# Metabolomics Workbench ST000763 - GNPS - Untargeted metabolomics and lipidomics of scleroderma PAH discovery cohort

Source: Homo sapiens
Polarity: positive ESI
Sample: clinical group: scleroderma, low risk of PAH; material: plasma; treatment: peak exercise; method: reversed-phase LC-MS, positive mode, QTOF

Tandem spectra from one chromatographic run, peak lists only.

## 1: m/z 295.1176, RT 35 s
133.0649 100 | 295.1206 57 | 277.2168 47 | 149.0216 19 | 277.0995 16 |
249.2242 11 | 151.0763 9 | 277.1441 8 | 235.1024 7 | 79.0556 7 |
231.2117 6 | 253.1771 6 | 105.0698 5 | 204.1002 4

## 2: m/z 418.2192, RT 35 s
418.2196 100 | 119.0857 51 | 120.0891 46 | 121.0935 16 | 401.2023 9 |
136.0822 5 | 135.0808 5 | 122.0940 4 | 191.1098 4 | 251.1204 4 |
117.0581 4 | 298.1312 3 | 401.1584 3 | 121.0646 2

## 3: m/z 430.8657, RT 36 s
297.1324 100 | 133.0656 84 | 415.2037 27 | 279.1219 25 | 119.0852 18 |
151.0770 8 | 413.2097 8 | 414.1948 5 | 105.0731 4 | 396.1794 3 |
133.0905 3

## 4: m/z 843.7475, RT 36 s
415.2052 100 | 453.1578 82 | 429.2633 58 | 411.2944 36 | 295.1243 24 |
456.1869 22 | 432.2425 22 | 416.2252 21 | 438.1976 15 | 433.2539 15 |
119.0850 13 | 429.1376 7

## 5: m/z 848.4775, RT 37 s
416.2150 100 | 415.2111 71 | 417.2179 68 | 433.2414 46 | 434.2440 32 |
432.2373 32 | 119.0862 16 | 120.0895 7 | 281.1382 7 | 282.1418 5 |
135.0806 5

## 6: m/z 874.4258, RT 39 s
460.2682 100 | 415.2093 41 | 443.2059 17 | 432.2378 7 | 119.0864 7 |
281.1406 3

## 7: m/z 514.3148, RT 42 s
514.3156 100 | 100.1137 18 | 415.2109 17 | 119.0863 8 | 454.1618 3 |
303.1235 2 | 135.0806 2 | 83.0876 2 | 281.1371 2 | 207.0650 1 |
321.1328 1 | 55.0579 1

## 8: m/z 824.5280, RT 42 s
438.1969 100 | 437.1932 66 | 415.2105 11 | 409.1721 4 | 410.1765 4 |
432.2400 4 | 824.5229 2

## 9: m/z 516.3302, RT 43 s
516.3275 100 | 102.1293 52 | 101.1087 11 | 100.1137 3 | 415.2061 3 |
119.0866 3 | 417.2177 3 | 60.0840 2 | 416.2132 1

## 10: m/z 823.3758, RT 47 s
437.1920 100 | 823.3748 44 | 409.1730 20

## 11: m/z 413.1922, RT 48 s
133.0653 100 | 413.1953 95 | 279.1224 83 | 263.1291 20 | 395.1833 13 |
119.0888 9 | 133.0924 8 | 396.2975 8 | 105.0713 8 | 107.0844 5 |
129.0565 5 | 69.0370 4 | 111.0434 4 | 227.1093 4

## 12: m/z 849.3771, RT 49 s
435.1755 100 | 437.1937 94 | 849.3826 65 | 417.2180 46 | 416.2149 43 |
415.2126 20 | 418.2202 19 | 433.2412 11 | 434.2431 11 | 119.0863 8 |
435.2453 7 | 432.2352 5 | 120.0892 4 | 281.1377 3

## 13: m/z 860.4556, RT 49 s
429.2265 100 | 446.2531 49 | 415.2126 17 | 860.4666 10 | 119.0852 8 |
432.2384 7 | 860.4435 5 | 133.1013 4 | 281.1393 3 | 295.1520 3 |
437.2002 2 | 445.2458 2

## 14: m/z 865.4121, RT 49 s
451.2077 100 | 865.4062 30 | 437.1918 20 | 453.1685 7

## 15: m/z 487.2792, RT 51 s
487.2847 100 | 59.0644 10 | 88.1133 8 | 89.1190 3 | 420.2508 2 |
383.1979 1 | 119.0914 1 | 102.1348 1 | 470.2193 1 | 470.3723 1 |
451.3752 1 | 101.1113 1 | 119.0819 1 | 143.1063 1

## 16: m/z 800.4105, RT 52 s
415.2117 100 | 369.1828 49 | 432.2379 29 | 800.4137 29 | 386.2081 26 |
119.0871 13 | 313.1205 10 | 281.1371 8 | 399.1969 6 | 385.1998 5 |
397.1967 4 | 135.0827 4 | 251.1282 3 | 416.2173 2

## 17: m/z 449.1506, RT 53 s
393.0838 100 | 449.1479 95 | 337.0238 45 | 260.9919 10 | 163.0144 4 |
147.1190 3 | 391.1829 2

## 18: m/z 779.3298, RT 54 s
437.1903 100 | 365.1355 61 | 779.3392 21

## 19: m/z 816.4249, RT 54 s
415.2101 100 | 251.1263 57 | 385.2009 37 | 816.4249 35 | 432.2360 31 |
402.2258 20 | 119.0865 12 | 133.0660 10 | 281.1375 7 | 439.2453 4 |
419.1925 3 | 474.2907 3 | 135.0803 3 | 397.2048 3

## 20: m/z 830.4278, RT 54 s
415.2094 100 | 399.1961 67 | 830.4263 51 | 416.2226 42 | 432.2348 29 |
398.2039 15 | 119.0859 14 | 343.1296 9 | 397.2017 7 | 417.2184 6 |
414.2194 5 | 281.1359 5 | 460.2725 5 | 371.1998 4

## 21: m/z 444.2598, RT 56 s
399.1967 100 | 427.2110 98 | 119.0858 90 | 343.1305 64 | 59.0634 24 |
102.1295 22 | 133.0640 19 | 279.1208 15 | 235.1452 11 | 399.2517 11 |
251.1262 10 | 287.0687 10 | 391.3148 9 | 135.0831 8

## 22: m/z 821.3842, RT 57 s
407.1835 100 | 437.1936 92 | 821.3819 49 | 479.2415 4 | 453.1686 3

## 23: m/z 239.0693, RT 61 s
163.0737 100 | 110.0252 78 | 197.0980 66 | 154.0802 55 | 170.0845 45 |
197.0850 41 | 127.0482 41 | 128.0329 34 | 127.0525 28 | 197.1222 21 |
180.9704 20 | 155.0482 18 | 105.0304 15 | 57.0405 15

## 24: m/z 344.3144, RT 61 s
327.0776 100 | 344.3158 28 | 327.0062 23 | 98.9847 11 | 174.9898 11 |
295.2254 10 | 251.0025 9 | 215.0240 7 | 309.2686 7 | 327.2007 6 |
164.0794 6 | 153.0673 6 | 152.0619 5 | 163.0744 4

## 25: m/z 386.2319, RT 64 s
313.1199 100 | 369.1866 49 | 215.1427 35 | 219.1370 22 | 173.1308 16 |
159.0790 14 | 201.1273 13 | 74.0980 12 | 119.0848 9 | 133.0649 6 |
159.1161 6 | 187.1099 6 | 145.0982 5 | 131.0834 5

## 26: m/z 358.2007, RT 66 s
358.2014 100 | 341.0936 90 | 313.1422 28 | 205.0872 17 | 149.0243 16 |
91.0565 11 | 256.9641 10 | 173.1344 7 | 119.0865 5 | 196.9207 4 |
152.0639 4 | 229.0408 4 | 309.2432 3 | 247.0473 3

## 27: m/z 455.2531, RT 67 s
455.2549 100 | 59.0635 49 | 409.2445 2 | 395.1293 2 | 395.2343 2 |
419.3553 2 | 402.3470 2 | 411.1512 1 | 335.1863 1 | 301.1509 1

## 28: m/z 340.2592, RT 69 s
340.2613 100 | 74.0985 70 | 211.1011 15 | 98.9815 11 | 213.1200 10 |
171.0718 9 | 197.1322 9 | 220.9206 8 | 102.1301 8 | 305.2349 8 |
239.1386 8 | 323.1829 8 | 257.1826 7 | 323.2553 7

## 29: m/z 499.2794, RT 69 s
499.2818 100 | 59.0626 23 | 103.0890 12 | 464.3359 11 | 102.1292 10 |
101.1048 3 | 101.1183 1

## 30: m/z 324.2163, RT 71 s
324.2135 100 | 279.1567 50 | 149.0247 50 | 279.0890 29 | 205.0853 20 |
223.1028 15 | 240.1220 7 | 282.1817 6 | 139.0102 6 | 123.0841 6 |
222.1238 5 | 201.0402 5 | 282.1455 4 | 264.0047 4

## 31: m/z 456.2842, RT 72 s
456.2802 100 | 156.1382 15 | 59.0630 13 | 439.3412 5 | 88.1138 5 |
119.0850 4 | 263.1248 2 | 421.3276 2 | 397.2014 2 | 397.1835 1 |
403.3141 1 | 173.1380 1 | 156.0890 1 | 295.1947 1

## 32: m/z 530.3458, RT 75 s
530.3381 100 | 389.2699 37 | 88.1135 26 | 281.2481 18 | 317.2675 9 |
513.4155 7 | 479.1891 5 | 299.2581 4 | 119.0855 3 | 415.2031 3 |
263.2377 3 | 279.2368 3 | 471.2571 2 | 413.2001 2

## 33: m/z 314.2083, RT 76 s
119.0859 100 | 279.1757 15 | 314.2107 12 | 249.1638 9 | 297.2431 6 |
279.2355 5 | 261.1617 4 | 91.0561 4 | 117.0692 3 | 297.1986 2 |
191.1077 2 | 235.1556 2

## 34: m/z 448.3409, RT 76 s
431.1739 100 | 448.3410 32 | 375.1093 13 | 223.0498 10 | 319.0479 6 |
279.1148 5 | 335.1813 4 | 271.2066 4

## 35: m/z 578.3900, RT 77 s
520.3401 100 | 578.3929 14 | 184.0733 13 | 502.3283 6 | 451.1631 4 |
561.2729 3 | 104.1084 2

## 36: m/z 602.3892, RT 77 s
544.3393 100 | 184.0737 11 | 602.3904 11 | 526.3273 6 | 104.1079 2

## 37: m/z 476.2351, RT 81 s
431.1742 100 | 476.2333 45 | 435.1174 36 | 419.0871 12 | 375.1138 4 |
319.0526 2 | 335.1740 2 | 223.0484 2

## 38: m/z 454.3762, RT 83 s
454.3742 100 | 283.1757 79 | 437.3456 59 | 133.0875 16 | 437.3167 9 |
413.2618 7 | 89.0603 6 | 436.3936 6 | 100.1136 6 | 419.3496 5 |
401.2997 5 | 221.1352 5 | 436.3618 4 | 418.3343 4

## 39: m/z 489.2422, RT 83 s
59.0640 100 | 416.2144 16 | 375.1177 11 | 369.1645 7 | 409.3703 6 |
472.2830 6 | 431.1755 6 | 303.2248 6 | 273.1851 5 | 223.0446 5 |
335.1816 5 | 433.1130 4 | 271.1988 4 | 119.0883 4

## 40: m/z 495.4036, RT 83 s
454.1585 100 | 267.1620 18 | 453.1549 13 | 477.3963 7 | 184.0723 5 |
437.1786 4 | 185.0808 3 | 417.3505 3 | 417.3764 3 | 413.2604 2 |
478.3676 2 | 451.3149 2 | 441.3795 2

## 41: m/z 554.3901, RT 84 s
496.3383 100 | 184.0733 40 | 554.3959 21 | 519.4062 7 | 413.2675 7 |
537.4142 5 | 478.3326 4

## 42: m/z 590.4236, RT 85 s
590.4246 100 | 573.3973 23 | 291.2316 5 | 447.2554 4 | 530.3213 3 |
531.2488 3 | 133.0868 3 | 247.2054 2 | 165.0928 2 | 177.1103 1 |
335.2578 1 | 89.0615 1 | 415.2070 1 | 555.4354 1

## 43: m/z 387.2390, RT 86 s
267.1631 100 | 327.1855 14 | 173.1290 5 | 268.1692 4 | 327.0765 4 |
327.2094 3 | 327.2277 2 | 215.1402 2

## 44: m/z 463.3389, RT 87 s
463.3365 100 | 183.1018 12 | 247.1630 6 | 446.3354 4 | 239.1638 4 |
403.1698 3 | 317.1915 3 | 445.3764 3 | 303.2269 3 | 337.1734 2 |
446.2943 2 | 391.3059 2 | 337.1631 2 | 275.1923 2

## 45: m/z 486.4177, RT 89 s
469.3875 100 | 433.3681 52 | 415.3579 45 | 451.3759 15 | 486.4116 10 |
291.2311 9 | 405.3711 8 | 367.3553 8 | 391.3518 6 | 397.3418 5 |
309.2433 4 | 409.3658 3 | 349.3444 3 | 133.1008 3

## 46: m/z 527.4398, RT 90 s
527.4406 100 | 59.0628 23 | 510.3209 12 | 113.0964 7 | 184.0759 5 |
467.2696 3 | 341.1751 2 | 219.1759 2 | 466.2450 2 | 104.1073 1 |
133.0667 1 | 510.3531 1 | 497.3466 1 | 482.3714 1

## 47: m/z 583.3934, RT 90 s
496.3391 100 | 184.0735 13 | 478.3293 7 | 104.1082 2

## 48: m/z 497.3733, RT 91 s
184.0740 100 | 479.3335 52 | 185.0771 34 | 104.1084 20 | 125.0002 7 |
314.2777 6 | 105.1117 6 | 86.0980 4 | 495.7643 3 | 420.2603 3 |
166.0630 2 | 258.1105 2 | 313.2773 2

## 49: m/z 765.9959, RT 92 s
518.3218 100 | 459.2473 24 | 765.9870 20 | 519.3214 4

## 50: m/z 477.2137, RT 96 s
435.1675 100 | 477.2145 65 | 229.0017 55 | 183.0408 26 | 165.0302 16 |
379.1071 14 | 432.2122 11 | 117.0106 7 | 417.1558 5 | 147.0200 4 |
434.2357 3 | 271.0497 2

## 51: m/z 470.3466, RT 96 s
285.1805 100 | 470.3422 73 | 434.3749 67 | 284.1794 63 | 453.3665 58 |
416.3606 42 | 283.1768 36 | 133.0861 31 | 370.7382 24 | 362.2224 24 |
89.0615 23 | 177.1145 20 | 417.3366 13 | 435.3211 11

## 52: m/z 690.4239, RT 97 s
690.4254 100 | 526.3011 50 | 518.3206 38 | 184.0741 7 | 515.3068 7 |
534.2962 7 | 505.3111 6 | 526.8010 6 | 459.2533 6 | 630.2815 6 |
636.2410 5 | 262.0802 5 | 496.3409 5 | 104.1106 5

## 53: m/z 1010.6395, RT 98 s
1010.6410 100 | 518.3203 19 | 544.3300 5 | 496.3391 2 | 519.3242 2 |
811.4864 2 | 459.2469 1 | 762.9704 1 | 776.4803 1 | 926.5207 1 |
104.1078 1 | 762.9962 1 | 763.4742 1 | 485.2607 1

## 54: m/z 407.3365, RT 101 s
407.3315 100 | 239.1516 74 | 155.0110 47 | 298.0851 43 | 89.0610 36 |
84.0807 27 | 324.1923 26 | 237.1197 26 | 133.0825 23 | 347.1902 23 |
308.1609 22 | 127.0854 19 | 208.0317 18 | 390.1209 17

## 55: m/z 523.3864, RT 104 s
184.0735 100 | 505.3475 57 | 185.0764 28 | 104.1084 22 | 125.0003 6 |
340.2933 5 | 105.1111 5 | 86.0983 4 | 446.2726 3 | 521.6924 2 |
258.1110 2 | 166.0629 2

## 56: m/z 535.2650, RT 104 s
535.2667 100 | 59.0628 14 | 255.1600 7 | 518.2720 6 | 119.0864 4 |
475.3200 4 | 303.2293 3 | 476.2699 3 | 475.2899 3 | 518.2443 2 |
104.1055 1 | 435.1529 1 | 419.2316 1 | 240.1056 1

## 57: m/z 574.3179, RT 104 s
557.2910 100 | 574.3171 36 | 119.0856 21 | 421.2047 19 | 423.2206 14 |
133.0665 3 | 271.1380 3 | 492.3319 3 | 253.1231 3 | 529.2936 3 |
403.1960 3 | 556.3542 3 | 492.3600 2 | 275.1530 2

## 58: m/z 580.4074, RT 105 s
522.3542 100 | 580.4067 14 | 184.0730 11 | 504.3433 6 | 104.1077 2

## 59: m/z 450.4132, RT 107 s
450.4145 100 | 88.1139 81 | 433.1493 73 | 377.0918 11 | 433.3309 10 |
432.3572 8 | 433.3074 7 | 433.2457 5 | 387.3272 5 | 245.0043 5 |
307.1771 4 | 59.0607 4 | 415.3308 4 | 125.0934 3

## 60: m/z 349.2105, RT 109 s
349.2133 100 | 236.1524 13 | 221.1264 6 | 314.9238 5 | 296.9207 5 |
331.9508 4 | 308.1597 3 | 332.0080 3 | 235.1544 3 | 332.1520 2 |
207.1467 2 | 244.8870 2 | 223.1125 2 | 98.9832 2

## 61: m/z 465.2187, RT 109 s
235.1476 100 | 331.1451 50 | 220.1224 42 | 465.2132 37 | 237.1656 25 |
223.1491 13 | 281.1070 12 | 299.1185 10 | 119.0845 9 | 313.1320 9 |
197.0726 8 | 448.3383 5 | 131.0874 5 | 345.2045 4

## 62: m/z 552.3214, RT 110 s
552.3210 100 | 88.1136 28 | 472.3751 11 | 427.3391 6 | 517.3898 5 |
492.3164 5 | 509.2582 4 | 415.2105 4 | 535.4026 4 | 535.3192 3 |
535.4268 3 | 119.0822 3 | 331.1389 2 | 237.1679 2

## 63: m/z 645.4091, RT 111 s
645.4042 100 | 613.4433 10 | 586.3119 6 | 585.2746 5 | 365.1417 4 |
462.3279 4 | 628.4800 3 | 364.1407 3 | 585.4525 3 | 585.3978 3 |
586.2631 2 | 460.2693 2 | 304.2196 2 | 627.4448 2

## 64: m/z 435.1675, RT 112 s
435.1673 100 | 229.0024 46 | 183.0417 19 | 379.1074 14 | 165.0315 12 |
147.0214 7 | 418.2080 7 | 117.0094 7 | 159.0196 4 | 135.0206 4 |
198.9934 4 | 83.0511 3 | 215.0794 3 | 82.9914 2

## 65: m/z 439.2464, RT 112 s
319.1951 100 | 439.2475 36 | 379.2155 15 | 135.0806 4 | 263.1266 3 |
207.1018 3 | 320.1981 2 | 133.0649 2

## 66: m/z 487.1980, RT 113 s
487.1987 100 | 219.0559 14 | 353.1252 6 | 452.3598 2 | 443.3246 1 |
428.3063 1 | 426.9658 1

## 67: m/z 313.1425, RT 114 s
149.0240 100 | 91.0561 65 | 313.1447 41 | 205.0839 36 | 235.1494 26 |
220.1225 21 | 296.2043 7 | 212.1344 6 | 196.1420 5 | 121.0299 5 |
137.1319 2

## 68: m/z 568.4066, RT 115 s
510.3547 100 | 568.4070 15 | 184.0735 12 | 492.3460 7 | 104.1081 2

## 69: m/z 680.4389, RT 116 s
680.4387 100 | 540.3184 49 | 184.0719 12 | 663.3911 11 | 540.8120 5 |
591.1744 5 | 622.4131 5 | 548.2961 4 | 104.1135 4 | 203.0128 3 |
547.1489 3 | 433.2031 3 | 262.0841 2 | 532.3448 2

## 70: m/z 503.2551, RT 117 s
503.2539 100 | 447.1924 60 | 313.1227 39 | 444.2552 8 | 175.0160 7 |
257.0583 6 | 171.1149 6 | 444.2755 6 | 486.2672 5 | 119.0871 5 |
283.1053 5 | 227.0536 4 | 227.0408 3 | 369.1787 3

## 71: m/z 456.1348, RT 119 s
456.1379 100 | 399.0779 76 | 415.1123 65 | 299.0275 12 | 369.0695 6 |
359.0425 4 | 433.1127 3 | 315.0287 3 | 340.6948 3 | 443.1295 3 |
219.0905 3 | 349.2291 2 | 196.9425 2 | 177.1146 2

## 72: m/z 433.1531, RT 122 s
433.1534 100 | 377.0902 26 | 321.0276 14 | 335.1741 13 | 223.0513 9 |
279.1138 9 | 271.2043 6 | 215.1425 5 | 244.9966 5 | 147.1165 5 |
57.0728 2 | 205.0410 1 | 147.0218 1 | 243.1724 1

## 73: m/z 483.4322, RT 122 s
283.1751 100 | 284.1786 95 | 466.3803 59 | 133.0862 31 | 89.0609 21 |
177.1113 16 | 134.0895 8 | 178.1147 6 | 90.0639 3 | 239.1494 3 |
195.1207 3 | 240.1525 3

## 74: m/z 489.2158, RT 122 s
433.1524 100 | 377.0903 98 | 489.2140 71 | 321.0275 46 | 147.0192 13 |
175.0139 4 | 241.0635 3 | 335.1769 3 | 279.1133 3 | 223.0524 3 |
245.0024 3 | 147.1191 2

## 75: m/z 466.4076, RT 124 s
466.4065 100 | 449.3596 26 | 431.3527 24 | 413.3412 21 | 403.3558 16 |
239.1482 12 | 279.2352 6 | 389.3372 5 | 421.3550 4 | 385.3393 2 |
319.2247 2 | 395.3330 2 | 346.2153 2 | 261.2227 2

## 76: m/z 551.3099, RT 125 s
534.2808 100 | 551.3063 23 | 119.0850 16 | 120.0887 10 | 400.2055 5 |
133.0656 5 | 533.2798 4 | 414.1910 4 | 398.2027 4 | 265.1319 4 |
399.2054 4 | 264.1287 3 | 379.0797 3 | 134.0659 3

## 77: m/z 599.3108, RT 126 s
599.3097 100 | 531.2715 91 | 219.1725 28 | 119.0843 15 | 470.2334 12 |
69.0472 11 | 582.2452 8 | 526.2990 7 | 111.0895 6 | 307.1105 6 |
397.1913 6 | 263.1329 5 | 243.1049 4 | 511.1841 4

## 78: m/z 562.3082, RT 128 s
562.3129 100 | 74.0983 11 | 503.2584 8 | 119.0874 5 | 531.2779 5 |
397.2111 4 | 545.4102 3 | 502.2519 3 | 377.0875 3 | 545.2510 2 |
433.1561 2 | 545.3087 2 | 133.0741 2 | 531.3129 2

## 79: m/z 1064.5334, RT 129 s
576.3268 100 | 1064.5490 19 | 531.2676 19 | 533.3417 12 | 532.3339 7 |
534.3428 6 | 555.2692 5 | 554.2513 4 | 397.2025 3 | 411.1781 3 |
474.2544 3 | 574.4860 2

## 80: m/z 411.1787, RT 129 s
310.1703 100 | 411.1799 72 | 133.0652 36 | 351.1914 23 | 351.2197 15 |
277.1183 9 | 370.1909 6 | 306.1412 5 | 308.1637 4 | 353.1543 4 |
295.1995 4 | 353.2414 3 | 133.0867 3 | 152.0397 3

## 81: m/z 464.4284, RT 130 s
171.1377 100 | 464.4296 77 | 292.3022 62 | 88.1138 55 | 310.3103 39 |
446.3019 33 | 447.3360 22 | 429.3329 22 | 390.2684 12 | 401.3393 11 |
383.3366 7 | 446.3811 6 | 223.1671 5 | 173.0222 4

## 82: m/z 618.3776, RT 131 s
618.3768 100 | 88.1137 28 | 558.4448 1 | 531.2759 1 | 616.4122 1

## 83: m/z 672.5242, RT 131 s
672.5220 100 | 459.2791 26 | 613.3427 14 | 552.4363 12 | 489.3542 9 |
133.0863 6 | 295.1952 6 | 296.1988 4 | 177.1119 3 | 655.4974 3 |
551.4349 2 | 89.0616 2 | 415.2522 2 | 612.4627 2

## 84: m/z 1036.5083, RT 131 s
531.2721 100 | 1036.5105 40 | 548.3014 35 | 546.3543 8 | 780.5524 5 |
976.5484 4 | 547.3796 4 | 119.0875 4 | 506.3472 3 | 411.1787 3 |
554.2815 3 | 780.4164 3 | 505.3933 3 | 133.0702 3

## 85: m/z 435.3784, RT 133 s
435.3761 100 | 377.1963 44 | 59.0634 30 | 399.3255 19 | 417.3302 17 |
375.2375 16 | 165.0456 14 | 279.2100 12 | 377.2657 10 | 352.2039 8 |
379.0987 7 | 389.3519 6 | 418.3443 5 | 417.3459 5

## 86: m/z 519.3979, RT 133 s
519.3997 100 | 460.2537 9 | 501.4001 4 | 239.1594 3 | 437.1999 2 |
321.2399 2 | 459.1983 2 | 459.2505 2 | 483.4001 2 | 460.2913 1 |
377.2663 1 | 296.1632 1 | 104.1071 1 | 343.1147 1

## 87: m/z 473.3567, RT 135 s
473.3574 100 | 295.1948 36 | 353.2374 9 | 59.0637 8 | 355.2129 7 |
413.2546 6 | 353.1514 6 | 429.3750 3 | 312.1807 3 | 372.2060 2 |
355.2356 2 | 413.2866 1 | 413.3017 1 | 311.1576 1

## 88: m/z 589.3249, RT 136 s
589.3263 100 | 59.0630 12 | 311.2505 1 | 531.2672 1 | 546.3530 1 |
587.4655 1

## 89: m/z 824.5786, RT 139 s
824.5734 100 | 546.3506 58 | 487.2747 14 | 465.2337 10 | 720.3174 7 |
568.3364 7 | 524.3679 3 | 547.3684 3 | 525.3870 2 | 465.2505 2 |
771.5176 2 | 487.3526 2 | 794.4274 1 | 765.4220 1

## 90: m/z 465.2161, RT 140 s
235.1479 100 | 331.1457 85 | 220.1256 50 | 223.1495 21 | 465.2218 20 |
281.1101 12 | 237.1675 12 | 119.0861 8 | 361.2117 7 | 197.0735 6 |
345.2096 5 | 225.0712 4 | 251.1432 4 | 149.0516 4

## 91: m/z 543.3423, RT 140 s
543.3423 100 | 506.3594 16 | 104.1074 7 | 513.8061 7 | 459.2157 5 |
506.2932 4 | 341.3043 4 | 330.2114 2 | 490.4282 2 | 162.9487 2 |
323.2361 2 | 483.1971 2 | 321.2073 2 | 447.2143 1
